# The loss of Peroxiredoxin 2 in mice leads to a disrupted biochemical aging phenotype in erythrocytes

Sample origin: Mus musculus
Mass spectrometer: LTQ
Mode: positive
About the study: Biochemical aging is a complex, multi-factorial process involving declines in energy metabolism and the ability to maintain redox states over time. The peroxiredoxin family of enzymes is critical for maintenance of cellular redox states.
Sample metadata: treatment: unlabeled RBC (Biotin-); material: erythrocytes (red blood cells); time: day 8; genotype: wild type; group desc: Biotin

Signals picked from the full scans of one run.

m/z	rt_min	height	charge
433.1	4.84	1.0e4	-
654.3	4.85	7.4e4	-
648.5	4.85	7.3e4	-
647.7	4.85	6.7e4	-
785.1	4.85	4.5e4	-
774.0	4.85	3.8e4	-
656.1	4.85	3.7e4	-
559.3	4.85	3.7e4	-
756.5	4.85	3.6e4	-
768.8	4.85	3.5e4	-
558.3	4.85	2.4e4	-
447.5	4.85	1.6e4	-
534.4	4.85	1.4e4	-
435.4	4.85	1.2e4	-
651.0	4.85	5.8e4	-
578.4	4.85	5.3e4	-
658.4	4.85	5.3e4	-
663.2	4.85	4.8e4	-
802.0	4.85	4.3e4	-
800.7	4.85	4.2e4	-
786.2	4.85	4.1e4	-
577.3	4.85	3.4e4	-
680.3	4.85	3.3e4	-
641.0	4.85	2.4e4	-
582.9	4.85	1.9e4	-
582.3	4.86	7.6e4	-
832.9	4.86	6.5e4	-
526.2	4.86	5.9e4	1
591.0	4.86	4.8e4	-
825.0	4.86	4.4e4	-
664.9	4.86	4.4e4	1
692.5	4.86	4.3e4	-
673.1	4.86	4.1e4	-
819.7	4.86	3.6e4	-
250.2	4.86	2.0e4	-
836.2	4.86	1.6e4	-
479.4	4.86	1.4e4	-
154.2	4.86	1.0e4	-
719.0	4.87	7.2e4	-
290.3	4.87	6.2e4	-
701.1	4.87	5.4e4	-
603.4	4.87	5.1e4	-
850.1	4.87	4.7e4	-
609.5	4.87	3.2e4	-
859.5	4.87	3.0e4	-
834.8	4.87	1.3e4	-
293.4	4.87	1.2e4	-
624.4	4.87	7.1e4	-
704.4	4.87	6.5e4	-
732.9	4.87	6.1e4	-
454.1	4.87	3.7e4	-
632.5	4.87	3.6e4	-
726.8	4.87	3.6e4	-
730.1	4.87	3.5e4	-
710.3	4.87	2.2e4	-
565.3	4.87	2.0e4	-
596.1	4.87	1.4e4	-
649.9	4.88	7.0e4	-
638.1	4.88	6.3e4	-
747.6	4.88	3.7e4	-
499.2	4.88	1.8e4	-
480.4	4.88	9.1e3	-
562.3	4.89	7.4e4	-
185.1	4.89	6.6e4	-
662.1	4.89	3.8e4	-
576.5	4.89	3.6e4	-
580.2	4.89	3.4e4	-
904.0	4.89	2.0e4	-
496.2	4.89	8.9e3	-
461.2	4.90	1.2e4	-
605.2	4.90	1.2e4	-
107.2	4.90	8.0e3	-
418.1	4.90	7.8e4	-
291.1	4.90	2.1e4	-
699.7	4.90	1.1e4	-
368.3	4.91	3.9e4	-
409.2	4.91	2.6e4	-
403.4	4.91	2.3e4	-
725.0	4.91	1.1e4	-
510.3	4.91	1.1e4	-
615.4	4.91	1.0e4	-
707.4	4.91	8.1e3	-
255.2	4.92	4.6e4	-
250.0	4.92	3.5e4	-
247.1	4.92	3.1e4	-
488.2	4.92	1.5e4	-
412.0	4.92	1.4e4	-
713.7	4.92	1.4e4	-
611.3	4.92	1.3e4	-
649.3	4.92	1.2e4	-
703.0	4.92	9.6e3	-
693.8	4.92	8.4e3	-
574.1	4.92	2.9e4	1
219.1	4.92	2.8e4	-
608.6	4.92	2.1e4	-
628.3	4.92	1.9e4	-
597.9	4.92	1.1e4	-
623.5	4.92	1.0e4	-
605.8	4.92	1.0e4	-
711.4	4.92	1.0e4	-
262.0	4.93	5.4e4	-
267.2	4.93	3.5e4	-
636.7	4.93	2.6e4	-
659.0	4.93	1.3e4	-
685.7	4.93	1.3e4	-
642.1	4.93	9.0e3	-
737.6	4.93	8.0e3	-
498.2	4.94	7.2e4	1
503.3	4.94	4.0e4	1
524.9	4.94	1.4e4	-
838.1	4.94	1.3e4	-
541.6	4.94	1.2e4	-
477.3	4.94	1.0e4	-
589.3	4.94	9.3e3	-
586.2	4.94	6.7e4	1
403.0	4.94	5.8e4	-
547.3	4.94	5.5e4	1
591.4	4.94	4.9e4	-
296.0	4.94	3.0e4	-
386.2	4.94	2.0e4	-
322.1	4.94	1.7e4	-
435.3	4.94	1.7e4	-
475.4	4.94	1.6e4	-
569.0	4.94	1.3e4	-
319.0	4.94	7.9e3	-
418.2	4.95	7.3e4	-
356.1	4.95	7.1e4	-
399.3	4.95	5.8e4	-
404.0	4.95	5.0e4	-
630.3	4.95	3.0e4	-
408.3	4.95	2.2e4	-
635.4	4.95	1.9e4	-
674.3	4.95	1.8e4	-
688.6	4.95	1.8e4	-
132.2	4.95	1.6e4	-
540.3	4.95	1.1e4	-
778.2	4.95	8.1e3	-
680.4	4.95	7.8e3	-
329.2	4.96	4.8e4	-
443.7	4.96	3.5e4	-
436.0	4.96	2.5e4	-
718.1	4.96	1.8e4	-
449.3	4.96	1.7e4	-
518.1	4.96	1.6e4	-
473.5	4.96	1.5e4	-
485.2	4.96	1.4e4	-
364.4	4.96	1.2e4	-
519.2	4.96	1.2e4	-
348.0	4.97	7.4e4	-
345.0	4.97	7.4e4	-
330.0	4.97	5.8e4	-
352.2	4.97	5.3e4	-
389.2	4.97	3.3e4	-
350.2	4.97	2.3e4	-
452.3	4.97	1.9e4	-
437.0	4.97	1.4e4	-
550.5	4.97	1.3e4	-
703.7	4.97	8.7e3	-
453.3	4.97	1.4e4	-
113.2	4.97	1.3e4	-
590.4	4.97	1.2e4	-
581.5	4.97	7.8e3	-
429.3	4.98	1.1e4	-
122.2	4.98	9.9e3	-
394.5	4.99	5.4e4	-
576.3	4.99	3.1e4	-
919.9	4.99	9.8e3	-
156.2	4.99	8.1e3	-
505.4	4.99	2.4e4	1
523.1	4.99	1.4e4	-
565.7	4.99	8.5e3	-
603.2	4.99	8.0e3	-
311.2	5.00	6.9e4	-
333.3	5.00	6.5e4	-
500.3	5.00	4.2e4	1
334.2	5.00	3.2e4	-
607.3	5.00	1.7e4	-
608.2	5.00	1.7e4	-
525.3	5.00	1.5e4	-
522.2	5.00	1.2e4	-
524.0	5.00	1.2e4	-
673.1	5.00	1.1e4	-
409.2	5.00	1.1e4	-
578.4	5.00	1.1e4	-
520.2	5.00	1.1e4	-
625.0	5.00	9.8e3	-
328.1	5.01	4.8e4	-
464.1	5.01	1.3e4	-
472.6	5.01	8.2e3	-
544.6	5.01	8.2e3	-
512.2	5.02	2.9e4	1
517.3	5.02	1.9e4	1
557.2	5.02	1.3e4	-
535.5	5.02	1.3e4	-
633.3	5.02	9.8e3	-
718.5	5.02	8.9e3	-
431.9	5.02	7.4e4	-
167.0	5.02	5.9e4	-
437.2	5.02	4.1e4	1
309.2	5.02	2.4e4	-
